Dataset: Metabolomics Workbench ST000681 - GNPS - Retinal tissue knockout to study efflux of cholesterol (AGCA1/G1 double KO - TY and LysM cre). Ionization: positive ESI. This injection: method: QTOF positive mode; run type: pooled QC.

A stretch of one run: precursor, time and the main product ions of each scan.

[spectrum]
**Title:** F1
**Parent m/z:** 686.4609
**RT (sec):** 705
|Mass|Int.|
|:---|:---|
|301.141|1000|
|579.292|145|
|391.283|139|
|579.538|94|
|279.158|59|
|149.023|57|

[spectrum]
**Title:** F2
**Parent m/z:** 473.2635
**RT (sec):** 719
|Mass|Int.|
|:---|:---|
|473.266|1000|
|413.265|137|
|59.062|99|
|414.272|37|
|301.141|30|
|373.182|18|
|396.928|14|
|427.265|13|
|226.993|10|
|88.114|9|
|412.945|7|
|357.146|6|
|415.033|5|

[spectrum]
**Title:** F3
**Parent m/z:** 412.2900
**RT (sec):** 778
|Mass|Int.|
|:---|:---|
|384.334|1000|
|367.270|361|
|412.290|210|
|395.264|185|
|175.133|58|
|203.126|36|
|384.229|36|
|59.052|34|
|233.173|32|

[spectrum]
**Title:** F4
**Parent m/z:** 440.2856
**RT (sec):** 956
|Mass|Int.|
|:---|:---|
|426.305|1000|
|409.281|948|
|426.265|305|
|423.260|224|
|175.133|223|
|203.126|199|
|347.245|193|
|59.051|187|
|173.114|177|
|405.286|162|
|87.046|135|
|409.234|126|
|289.202|119|
|217.147|118|
|159.066|118|
|231.156|106|
|115.074|100|
|275.184|95|
|233.176|79|
|251.182|74|
|409.416|68|
|395.260|62|
|221.135|62|
|131.071|59|
|155.097|52|
|199.006|51|
|177.110|48|
|217.109|46|
|307.229|45|
|279.185|43|
|191.116|43|
|271.185|43|
|423.306|43|
|391.240|41|
|373.305|40|
|365.263|40|

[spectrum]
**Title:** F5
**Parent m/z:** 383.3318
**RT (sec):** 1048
|Mass|Int.|
|:---|:---|
|149.023|1000|
|383.335|471|
|279.155|191|
|285.015|70|
|355.061|67|
|205.087|57|
|371.357|57|
|355.083|50|
|191.072|37|
|371.334|34|
|81.074|32|

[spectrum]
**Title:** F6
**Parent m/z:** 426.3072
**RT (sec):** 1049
|Mass|Int.|
|:---|:---|
|149.024|1000|
|383.329|562|
|167.032|116|
|279.159|75|
|355.058|57|
|391.278|36|
|285.001|30|

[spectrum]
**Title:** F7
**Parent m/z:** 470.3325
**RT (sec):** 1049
|Mass|Int.|
|:---|:---|
|383.330|1000|
|149.022|813|
|453.306|263|
|279.166|244|
|167.032|233|
|59.052|181|
|355.069|148|
|391.270|133|
|209.074|65|
|205.091|48|

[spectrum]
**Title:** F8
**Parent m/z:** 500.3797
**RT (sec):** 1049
|Mass|Int.|
|:---|:---|
|383.323|1000|
|391.283|303|
|149.023|249|
|484.311|225|
|175.131|45|

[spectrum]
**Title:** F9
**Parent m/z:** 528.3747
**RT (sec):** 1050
|Mass|Int.|
|:---|:---|
|383.332|1000|
|528.376|261|
|470.321|239|
|391.295|112|
|175.131|104|
|149.023|77|
|500.386|63|
|395.270|63|
|484.354|62|
|303.029|49|
|233.173|43|
|470.350|41|
|371.091|36|

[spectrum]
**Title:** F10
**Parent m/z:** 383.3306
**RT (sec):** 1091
|Mass|Int.|
|:---|:---|
|383.332|1000|
|369.352|688|
|149.024|297|
|147.115|84|
|161.130|75|
|205.079|67|
|157.104|48|
|279.165|46|
|159.118|38|
|215.180|37|
|175.146|36|
|279.088|35|
|189.161|33|
|229.188|32|
|243.194|25|
|133.097|25|
|81.072|25|
|219.052|24|
|369.392|24|
|145.103|23|
|219.203|21|
